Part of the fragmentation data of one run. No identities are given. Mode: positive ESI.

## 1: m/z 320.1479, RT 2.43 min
very strong [over 70%]:
179.0060, 185.0787, 238.0839
strong [30 to 70%]:
70.0329, 125.9982, 127.0067, 127.0606, 263.1242
medium [10 to 30%]:
84.0498, 124.9909, 145.0511, 151.0091, 155.0594, 170.0546, 186.0841, 229.0726, 239.0849, 282.0790, 289.0827, 307.0962
weak [up to 10%]:
95.0314, 279.1009

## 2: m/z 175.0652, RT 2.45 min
very strong [over 70%]:
132.0430, 158.0371
strong [30 to 70%]:
160.0404, 175.0651
medium [10 to 30%]:
115.0144, 143.0118
weak [up to 10%]:
103.0259, 133.0275, 133.0460, 159.0400, 161.0442

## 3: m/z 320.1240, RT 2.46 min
very strong [over 70%]:
185.0778, 238.0840
strong [30 to 70%]:
125.9989, 127.0075, 127.0605, 179.0066, 229.0702, 282.0766
medium [10 to 30%]:
70.0329, 110.0439, 129.0771, 170.0535, 171.0922, 186.0818, 239.0874, 263.1253, 307.1013
weak [up to 10%]:
86.0654, 184.0704, 243.0806, 276.1297, 289.0901

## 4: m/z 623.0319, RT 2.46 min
very strong [over 70%]:
540.0035, 623.0320
strong [30 to 70%]:
477.9839
medium [10 to 30%]:
393.9632, 415.9652, 455.9823, 475.9894, 558.0140
weak [up to 10%]:
289.9288, 331.9428, 351.9497, 353.9460, 413.9692, 457.9795, 478.9797, 541.0053

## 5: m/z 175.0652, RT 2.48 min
very strong [over 70%]:
132.0430, 158.0372
strong [30 to 70%]:
160.0404, 175.0650
medium [10 to 30%]:
115.0150, 143.0123
weak [up to 10%]:
103.0258, 130.0400, 133.0460, 159.0401

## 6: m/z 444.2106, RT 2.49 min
very strong [over 70%]:
341.1424
strong [30 to 70%]:
309.1143
medium [10 to 30%]:
127.0061, 141.0242, 342.1453, 343.1510, 400.2176
weak [up to 10%]:
86.0666, 124.9912, 185.0773, 291.1030, 310.1178, 311.1132, 323.1324, 325.1467, 357.1380, 368.1905, 401.2209, 402.2283

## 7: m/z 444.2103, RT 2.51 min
very strong [over 70%]:
341.1420
strong [30 to 70%]:
309.1140
medium [10 to 30%]:
127.0066, 141.0238, 185.0772, 291.1010, 310.1180, 323.1292, 342.1456, 343.1545, 400.2178
weak [up to 10%]:
70.0318, 110.0437, 129.0761, 136.0516, 142.0259, 198.1021, 263.1061, 357.1381, 368.1901, 401.2191, 402.2367

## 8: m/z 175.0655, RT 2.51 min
very strong [over 70%]:
158.0376
strong [30 to 70%]:
132.0423, 160.0407, 175.0653
medium [10 to 30%]:
86.0658, 115.0144, 131.0338, 143.0126, 159.0390
weak [up to 10%]:
87.0715, 103.0247, 115.9981, 116.0236, 130.0413, 132.0198, 143.0374, 145.0493, 161.0453

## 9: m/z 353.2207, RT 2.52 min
very strong [over 70%]:
95.0319, 279.6925
strong [30 to 70%]:
110.0411, 185.0770, 249.1437, 250.1489, 251.1586, 280.1927, 308.2224, 309.2278
medium [10 to 30%]:
70.0311, 84.0504, 86.0655, 113.0437, 116.0435, 120.0541, 154.1092, 184.0549, 186.0860, 229.0709, 309.7308, 351.1656

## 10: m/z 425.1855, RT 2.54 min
very strong [over 70%]:
264.1078, 341.1397
strong [30 to 70%]:
198.0706, 389.1616
medium [10 to 30%]:
70.0336, 84.0515, 110.0445, 116.0434, 120.0546, 127.0075, 129.0758, 141.0237, 144.0606, 171.0589, 185.0785, 210.0715, 246.0971, 265.1119, 325.1439, 342.1417, 390.1679, 407.1776

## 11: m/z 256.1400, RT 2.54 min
very strong [over 70%]:
112.0595, 145.0525
strong [30 to 70%]:
70.0333
medium [10 to 30%]:
127.0079, 128.0233, 144.0544, 146.0402, 197.0882
weak [up to 10%]:
71.0349, 84.0500, 86.0659, 95.0308, 113.0604, 116.0441, 125.9990, 151.0093, 157.0509, 170.0549, 181.0597, 182.0608, 185.0765, 254.1013

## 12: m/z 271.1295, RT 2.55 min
very strong [over 70%]:
145.0528
strong [30 to 70%]:
114.0276
medium [10 to 30%]:
84.0127, 95.0312, 110.0432, 130.0247, 142.0257, 144.0562, 157.0541, 271.1288
weak [up to 10%]:
86.0690, 105.0408, 128.0242, 129.0751, 143.0944, 146.0435, 169.0551, 183.0710, 185.0790, 186.0844, 210.1326, 235.1051

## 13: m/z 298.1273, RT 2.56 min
very strong [over 70%]:
185.0780
strong [30 to 70%]:
125.9986, 127.0064
medium [10 to 30%]:
95.0306, 124.9899, 145.0519, 165.0268, 186.0835, 210.0867, 225.0976, 235.1099, 254.1345, 263.1061
weak [up to 10%]:
114.0281, 120.0531, 154.1098, 184.0697, 221.0926, 224.1029, 265.1211, 294.1868, 295.0805

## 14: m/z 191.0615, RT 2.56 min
very strong [over 70%]:
174.0574
strong [30 to 70%]:
131.0353, 144.0446, 145.0516
medium [10 to 30%]:
117.0301, 146.0363
weak [up to 10%]:
120.0394, 127.0051, 128.0231, 130.0380, 132.0181, 132.0400, 135.0200, 147.0412, 148.0382, 173.0495, 175.0637, 176.0376, 191.0608

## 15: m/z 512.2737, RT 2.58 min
very strong [over 70%]:
391.2055
strong [30 to 70%]:
215.1214, 391.7060
medium [10 to 30%]:
70.0329, 86.0664, 197.1102, 243.1177, 342.6761, 343.1793, 392.2090
weak [up to 10%]:
102.0268, 169.1115, 199.0890, 213.1042, 244.1181, 332.1342, 336.1927, 353.2210, 433.2517, 450.2780, 471.2116, 488.2419

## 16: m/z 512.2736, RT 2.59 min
very strong [over 70%]:
391.2062
strong [30 to 70%]:
86.0657, 215.1201, 342.6778, 391.7059
medium [10 to 30%]:
70.0323, 102.0257, 169.1111, 171.0913, 185.0774, 197.1104, 213.1056, 243.1176, 332.1321, 336.1900, 343.1792, 353.2228
weak [up to 10%]:
126.0298, 129.0759, 186.0847, 311.1950, 392.2104

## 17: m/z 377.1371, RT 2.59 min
very strong [over 70%]:
243.0713
strong [30 to 70%]:
377.1363
medium [10 to 30%]:
172.0654, 244.0749
weak [up to 10%]:
198.0467, 200.0629, 216.0582, 359.1247

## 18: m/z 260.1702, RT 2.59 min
very strong [over 70%]:
84.9973
medium [10 to 30%]:
120.0534, 127.0077, 186.0823, 201.0898
weak [up to 10%]:
84.0169, 84.0504, 86.0008, 86.0662, 95.0186, 107.0226, 124.9887, 142.0398, 144.0581, 144.0756, 146.0401, 159.0670, 171.0714, 183.0662, 185.0738, 249.0901, 260.1711

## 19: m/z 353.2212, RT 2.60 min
very strong [over 70%]:
279.6906, 309.2289
strong [30 to 70%]:
95.0313, 280.1937
medium [10 to 30%]:
113.0436, 125.9982, 154.1115, 185.0772, 186.0831, 253.1744, 271.1866, 309.7299, 322.1633, 351.2194
weak [up to 10%]:
70.0324, 110.0433, 120.0540, 127.0063, 129.0752, 227.1470, 250.1520, 280.6943

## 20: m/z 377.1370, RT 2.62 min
very strong [over 70%]:
243.0715
strong [30 to 70%]:
377.1357
medium [10 to 30%]:
110.0423, 120.0537, 127.0592, 129.0772, 172.0677, 185.0786, 186.0845, 186.1013, 244.0747
weak [up to 10%]:
70.0338, 84.0502, 125.9979, 127.0072, 141.0785, 160.0530, 184.0589, 198.0436, 200.0625, 216.0609, 229.0697

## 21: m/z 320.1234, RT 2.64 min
very strong [over 70%]:
185.0773, 238.0840
strong [30 to 70%]:
125.9985, 179.0066, 282.0774
medium [10 to 30%]:
127.0063, 170.0532, 186.0836, 229.0701, 239.0858, 276.1319, 307.0982, 318.1402
weak [up to 10%]:
124.9906, 129.0762, 152.9872, 169.9927, 210.0871, 240.0790, 279.1017, 283.0797, 289.0878

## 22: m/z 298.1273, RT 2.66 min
very strong [over 70%]:
185.0777
strong [30 to 70%]:
125.9983, 127.0064
medium [10 to 30%]:
124.9905, 165.0255, 184.0702, 186.0838, 210.0879, 221.0915, 235.1097, 254.1342, 263.1049, 265.1234
weak [up to 10%]:
127.0611, 151.0082, 203.1347, 224.1049, 225.1001, 264.1111, 276.1291, 279.1035, 294.1877

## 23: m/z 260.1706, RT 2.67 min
very strong [over 70%]:
84.9981
medium [10 to 30%]:
201.0926, 260.1705
weak [up to 10%]:
86.0001, 99.0524, 127.0059, 144.0773

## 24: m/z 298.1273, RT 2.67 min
very strong [over 70%]:
185.0776
strong [30 to 70%]:
125.9987, 127.0061
medium [10 to 30%]:
95.0305, 124.9922, 165.0254, 184.0702, 186.0850, 203.1355, 210.0861, 224.1037, 235.1076, 254.1349, 263.1061, 265.1219
weak [up to 10%]:
154.1102, 187.0764, 198.1015, 207.0411, 221.0917, 264.1102, 294.1865

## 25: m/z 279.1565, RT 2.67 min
very strong [over 70%]:
120.0544
strong [30 to 70%]:
86.0658
medium [10 to 30%]:
84.0501, 105.0406, 121.0597, 127.0074, 166.0634
weak [up to 10%]:
70.0342, 84.0128, 91.0245, 103.0249, 110.0441, 119.0574, 129.0758, 131.0216, 136.0526, 145.0541, 170.0721, 185.0776, 188.9873, 195.0697, 239.0965

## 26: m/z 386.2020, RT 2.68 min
very strong [over 70%]:
283.1329
strong [30 to 70%]:
127.0068, 245.1216, 265.1225, 281.1180
medium [10 to 30%]:
185.0760, 223.1089, 227.1100, 284.1363, 342.2105
weak [up to 10%]:
110.0436, 125.0689, 171.0799, 186.0824, 189.0921, 251.1041, 266.1240, 282.1222, 299.1289, 338.1961, 340.1928, 384.2020

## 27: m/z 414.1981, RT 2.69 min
very strong [over 70%]:
311.1299
strong [30 to 70%]:
127.0066, 185.0777, 293.1188, 370.2068
medium [10 to 30%]:
125.9985, 145.0182, 312.1336, 371.2093
weak [up to 10%]:
86.0668, 110.0433, 124.9922, 128.0085, 184.0544, 186.0834, 265.1221, 294.1210, 309.1135, 313.1298, 327.1300, 372.2095

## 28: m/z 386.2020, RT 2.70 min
very strong [over 70%]:
283.1337
strong [30 to 70%]:
127.0066, 265.1221
medium [10 to 30%]:
223.1101, 284.1375, 342.2107
weak [up to 10%]:
86.0657, 120.0538, 129.0230, 185.0780, 221.0935, 224.1131, 229.1387, 239.1026, 245.1206, 266.1221, 281.1174, 285.1320, 286.0504, 299.1288, 324.1969, 343.2103

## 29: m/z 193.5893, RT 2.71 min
very strong [over 70%]:
127.0069
medium [10 to 30%]:
99.9925, 124.9899, 152.9891, 170.9993
weak [up to 10%]:
67.0091, 79.0226, 83.0200, 91.0243, 95.0309, 95.0575, 105.0405, 120.0527, 125.9981, 128.0097, 135.0182, 139.0875, 140.0889, 145.0512, 165.0257, 172.0079, 186.0877

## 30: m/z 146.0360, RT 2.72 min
very strong [over 70%]:
128.0237
strong [30 to 70%]:
146.0360
medium [10 to 30%]:
129.0210
weak [up to 10%]:
101.0097

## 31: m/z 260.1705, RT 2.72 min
very strong [over 70%]:
84.9981
medium [10 to 30%]:
157.0535, 201.0931, 260.1705
weak [up to 10%]:
86.0008, 128.0242, 144.0772

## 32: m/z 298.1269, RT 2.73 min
very strong [over 70%]:
185.0774
strong [30 to 70%]:
125.9987, 127.0063
medium [10 to 30%]:
124.9907, 165.0258, 184.0695, 186.0842, 210.0878, 225.0969, 235.1095, 254.1344, 263.1069
weak [up to 10%]:
151.0081, 157.0481, 187.0732, 203.1355, 207.0393, 221.0924, 224.1045, 265.1207, 294.1860, 295.0793

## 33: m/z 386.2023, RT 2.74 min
very strong [over 70%]:
283.1338
strong [30 to 70%]:
223.1086, 265.1217
medium [10 to 30%]:
127.0068, 284.1371, 342.2097
weak [up to 10%]:
84.0508, 95.0321, 124.9919, 129.0220, 129.0768, 139.0870, 152.0170, 185.0772, 186.0839, 221.0920, 224.1135, 239.1060, 266.1263, 267.1243, 285.1337, 299.1272

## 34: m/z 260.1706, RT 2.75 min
very strong [over 70%]:
84.9980
strong [30 to 70%]:
105.0413
medium [10 to 30%]:
155.0574, 157.0542, 260.1691
weak [up to 10%]:
79.0240, 84.0505, 95.0325, 99.0151, 103.0259, 106.0445, 110.0452, 120.0552, 124.9892, 144.0523, 144.0761, 145.0547, 146.0372, 168.0595, 185.0729, 201.0926, 213.0809

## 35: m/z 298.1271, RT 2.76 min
very strong [over 70%]:
185.0777
strong [30 to 70%]:
125.9989, 127.0059, 186.0844
medium [10 to 30%]:
124.9901, 145.0516, 165.0262, 210.0860, 224.1031, 235.1091, 254.1321, 263.1063, 265.1223, 283.0930
weak [up to 10%]:
110.0430, 139.0241, 143.0029, 184.0694, 205.0230, 225.0988, 264.1067, 295.0803

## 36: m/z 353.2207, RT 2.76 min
very strong [over 70%]:
279.6903
strong [30 to 70%]:
95.0311, 280.1908, 309.2274
medium [10 to 30%]:
113.0440, 154.1102, 185.0778, 249.1794, 250.1515, 271.1877, 309.7308
weak [up to 10%]:
86.0663, 110.0436, 127.0056, 145.0534, 169.0129, 186.0877, 198.1049, 227.1458, 241.1470, 280.6931, 287.6828

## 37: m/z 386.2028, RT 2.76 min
very strong [over 70%]:
281.1178, 283.1337
strong [30 to 70%]:
127.0066, 265.1232
medium [10 to 30%]:
185.0777, 223.1095, 282.1209, 284.1359, 342.2090
weak [up to 10%]:
124.9904, 125.9994, 128.0083, 129.0224, 184.0518, 221.0912, 251.1047, 263.1059, 266.1245, 285.1296, 299.1292, 316.1349, 340.1918

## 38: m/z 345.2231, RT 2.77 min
very strong [over 70%]:
301.2307
strong [30 to 70%]:
95.0311, 301.7324
medium [10 to 30%]:
113.0437, 154.1106, 219.1674, 263.1886, 272.1936, 278.2455
weak [up to 10%]:
96.0342, 125.0699, 220.1717, 228.1568, 242.1521, 247.1275, 291.1933, 302.2335, 343.2650

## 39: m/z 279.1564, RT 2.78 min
very strong [over 70%]:
120.0542
strong [30 to 70%]:
86.0658
medium [10 to 30%]:
145.0515, 233.0918
weak [up to 10%]:
70.0332, 95.0290, 103.0248, 121.0584, 124.9896, 125.9997, 127.0056, 128.0225, 144.0459, 146.0361, 146.0541, 166.0655, 170.0493, 171.0704, 185.0802, 186.0823

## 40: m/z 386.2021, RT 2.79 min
very strong [over 70%]:
283.1331
strong [30 to 70%]:
127.0070, 265.1224
medium [10 to 30%]:
185.0777, 223.1088, 251.1045, 263.1054, 281.1180, 284.1374, 342.2082
weak [up to 10%]:
86.0660, 125.9999, 129.0224, 141.0235, 186.0828, 221.0929, 224.1116, 266.1259, 285.1357, 299.1302, 303.1010, 316.1343

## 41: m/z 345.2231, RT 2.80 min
very strong [over 70%]:
301.2307
strong [30 to 70%]:
95.0310
medium [10 to 30%]:
113.0438, 145.0521, 154.1110, 263.1866, 272.1938, 291.1937, 301.1417, 301.7316
weak [up to 10%]:
99.0516, 185.0781, 219.1636, 228.1564, 245.1848, 272.6964, 273.1821, 278.2460, 302.1444, 302.2327, 332.2574, 343.2645

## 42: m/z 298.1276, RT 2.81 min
very strong [over 70%]:
185.0775
strong [30 to 70%]:
125.9985, 127.0065
medium [10 to 30%]:
124.9910, 184.0698, 186.0838, 210.0878, 221.0939, 224.1041, 235.1085, 254.1348, 263.1060
weak [up to 10%]:
145.0520, 151.0091, 165.0255, 203.1348, 225.1009, 239.0728, 265.1209, 280.1704, 294.1866, 295.0807

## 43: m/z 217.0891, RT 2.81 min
very strong [over 70%]:
111.0167, 155.0472
strong [30 to 70%]:
83.0183, 173.0589
medium [10 to 30%]:
101.0300, 113.0319, 127.0498, 156.0497
weak [up to 10%]:
99.0154, 105.0418, 118.0198, 129.0365, 132.0533, 137.0330, 142.0409, 157.0743, 175.0240, 187.0286, 217.0883

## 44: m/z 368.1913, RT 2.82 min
very strong [over 70%]:
265.1218
strong [30 to 70%]:
127.0069, 223.1096
medium [10 to 30%]:
185.0784, 266.1244, 324.1990
weak [up to 10%]:
84.0505, 95.0313, 110.0431, 124.9899, 125.9974, 139.0867, 144.0578, 145.0518, 152.0172, 153.0234, 154.1101, 186.0851, 221.0926, 263.1070, 267.1222, 281.1178

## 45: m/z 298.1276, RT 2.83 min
very strong [over 70%]:
185.0775
strong [30 to 70%]:
125.9983, 127.0064
medium [10 to 30%]:
124.9914, 165.0259, 184.0704, 186.0836, 210.0873, 221.0939, 224.1031, 235.1092, 254.1349, 263.1064, 265.1230
weak [up to 10%]:
144.0570, 145.0512, 151.0092, 170.0526, 203.1341, 225.0993, 239.0750, 294.1873

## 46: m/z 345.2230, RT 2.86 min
very strong [over 70%]:
301.2309
strong [30 to 70%]:
95.0310
medium [10 to 30%]:
113.0438, 154.1113, 219.1664, 242.1541, 272.1938, 278.2455, 301.7326
weak [up to 10%]:
96.0331, 185.0773, 228.1566, 233.1486, 249.1892, 263.1879, 272.6955, 302.2336, 343.1538, 343.2627

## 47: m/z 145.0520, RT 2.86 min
very strong [over 70%]:
128.0235
strong [30 to 70%]:
145.0517
medium [10 to 30%]:
129.0236
weak [up to 10%]:
101.0110

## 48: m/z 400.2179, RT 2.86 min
very strong [over 70%]:
141.0237, 297.1503
strong [30 to 70%]:
184.0528, 185.0770
medium [10 to 30%]:
70.0327, 86.0661, 104.0771, 126.0001, 127.0063, 159.0691, 186.0839, 223.1089, 239.1056, 253.1209, 265.1208, 298.1527, 356.2250
weak [up to 10%]:
84.0504, 120.0532, 139.0866, 143.0032, 299.1436

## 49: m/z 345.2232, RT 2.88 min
very strong [over 70%]:
301.2305
strong [30 to 70%]:
95.0309, 301.7318
medium [10 to 30%]:
113.0436, 154.1104, 219.1666, 272.1948, 278.2441
weak [up to 10%]:
86.0665, 96.0341, 185.0775, 220.1693, 233.1481, 242.1532, 247.1291, 263.1884, 272.6958, 279.2489, 279.6898, 291.1930, 302.2332, 343.2650

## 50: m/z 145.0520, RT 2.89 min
very strong [over 70%]:
128.0238
medium [10 to 30%]:
129.0217, 145.0517
weak [up to 10%]:
77.0074, 101.0098

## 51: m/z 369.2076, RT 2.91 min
very strong [over 70%]:
185.0776
strong [30 to 70%]:
325.2153
medium [10 to 30%]:
95.0311, 125.9990, 127.0063, 154.1107, 186.0832, 277.1772, 295.6771, 325.7169, 336.2543
weak [up to 10%]:
113.0440, 145.0186, 151.0882, 153.1030, 180.1288, 184.0693, 187.0753, 267.1378, 278.1817, 296.1796, 326.2168

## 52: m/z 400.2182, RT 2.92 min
very strong [over 70%]:
297.1497
strong [30 to 70%]:
141.0240, 223.1084
medium [10 to 30%]:
127.0060, 170.0388, 184.0530, 185.0775, 186.0852, 239.1044, 253.1223, 265.1219, 298.1548, 356.2239
weak [up to 10%]:
70.0335, 86.0659, 95.0317, 126.0002, 129.0211, 139.0861, 154.1099, 224.1121, 357.2321

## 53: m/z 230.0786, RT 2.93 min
very strong [over 70%]:
127.0063
medium [10 to 30%]:
95.0308, 125.9985, 186.0852
weak [up to 10%]:
84.0513, 93.0402, 94.0216, 98.9600, 105.0435, 128.0130, 129.0008, 139.0267, 143.0053, 145.0512, 152.9886, 156.0569, 167.0495, 171.0047, 195.0744

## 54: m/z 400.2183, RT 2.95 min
very strong [over 70%]:
141.0233, 297.1497
strong [30 to 70%]:
127.0069, 185.0776
medium [10 to 30%]:
86.0659, 125.9983, 142.0267, 184.0685, 186.0848, 253.1226, 265.1211, 298.1528, 356.2259
weak [up to 10%]:
95.0294, 110.0437, 116.0429, 124.9744, 124.9898, 129.0762, 144.0575, 154.1094, 155.0392

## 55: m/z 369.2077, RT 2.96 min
very strong [over 70%]:
185.0779
strong [30 to 70%]:
325.2154
medium [10 to 30%]:
95.0310, 125.9987, 127.0061, 154.1109, 186.0826, 277.1773, 295.6770, 325.7168, 336.2535
weak [up to 10%]:
113.0438, 145.0189, 153.1029, 180.1285, 184.0695, 187.0755, 278.1816, 280.2252, 296.1785, 326.2167, 337.2561

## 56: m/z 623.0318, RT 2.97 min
very strong [over 70%]:
540.0031, 623.0323
strong [30 to 70%]:
477.9842
medium [10 to 30%]:
393.9626, 455.9818, 475.9895, 558.0143
weak [up to 10%]:
289.9279, 331.9421, 351.9486, 411.9767, 413.9703, 415.9656, 457.9797, 541.0052

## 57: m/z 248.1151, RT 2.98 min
very strong [over 70%]:
159.0611
medium [10 to 30%]:
88.9755, 109.0734, 127.0068
weak [up to 10%]:
67.0217, 75.9894, 95.0299, 97.0718, 99.0523, 121.0139, 122.0008, 127.0861, 139.0248, 160.0648

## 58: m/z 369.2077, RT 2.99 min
very strong [over 70%]:
185.0777
strong [30 to 70%]:
325.2152
medium [10 to 30%]:
95.0311, 125.9988, 127.0062, 154.1107, 186.0827, 277.1767, 295.6769, 325.7167, 336.2535
weak [up to 10%]:
113.0432, 145.0188, 153.1029, 180.1284, 184.0688, 187.0739, 278.1797, 296.1790, 324.2116, 326.2165, 349.2032

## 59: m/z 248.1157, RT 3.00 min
very strong [over 70%]:
159.0606
strong [30 to 70%]:
121.0129, 127.0065
medium [10 to 30%]:
95.0306, 105.0405, 109.0747, 125.9998, 139.0248, 185.0775, 186.0836, 198.1044
weak [up to 10%]:
81.0345, 88.9745, 95.0581, 97.0095, 99.9938, 117.0438, 127.0856, 141.0220, 152.9893, 160.0644, 163.1010

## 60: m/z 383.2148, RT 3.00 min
very strong [over 70%]:
184.0528
strong [30 to 70%]:
104.0790, 185.0772
medium [10 to 30%]:
86.0663, 95.0317, 127.0065, 154.1093, 186.0837, 279.1394, 285.1454
weak [up to 10%]:
124.9734, 125.9990, 145.0528, 187.0836, 237.0906, 279.1992, 307.1379, 338.2154, 340.1923, 341.1968, 359.2557, 361.2193

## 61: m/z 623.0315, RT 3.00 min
very strong [over 70%]:
540.0034, 623.0312
medium [10 to 30%]:
393.9612, 413.9695, 455.9831, 475.9926, 477.9844, 558.0146
weak [up to 10%]:
269.9203, 289.9296, 290.9130, 331.9426, 351.9488, 395.9584, 415.9659, 457.9778, 541.0048

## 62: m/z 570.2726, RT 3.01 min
very strong [over 70%]:
184.0694, 526.2808
strong [30 to 70%]:
527.2828
medium [10 to 30%]:
185.0769, 186.0854, 247.1268, 528.2844
weak [up to 10%]:
70.0328, 86.0665, 116.0419, 120.0545, 125.9991, 127.0058, 136.0499, 187.0637, 187.0883, 227.1012, 273.0875, 281.1225, 291.1050, 342.1832, 467.2065

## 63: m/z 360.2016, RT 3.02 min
very strong [over 70%]:
316.2102, 341.1750
strong [30 to 70%]:
95.0308, 185.0777, 287.1730, 316.7112
medium [10 to 30%]:
113.0433, 125.9989, 127.0070, 145.0189, 154.1110, 157.0529, 186.0846, 317.2134, 342.1788
weak [up to 10%]:
180.1289, 182.0378, 234.1291, 243.1357, 249.1244, 278.1666, 285.1445

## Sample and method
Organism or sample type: Leucopaxillus albissimus
Acquired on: impact HD
Setting: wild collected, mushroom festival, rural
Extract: methanol
Material: mushroom fruiting body tissue
Title: Mount Pisgah Mushrooms 2019 Samples
Accession: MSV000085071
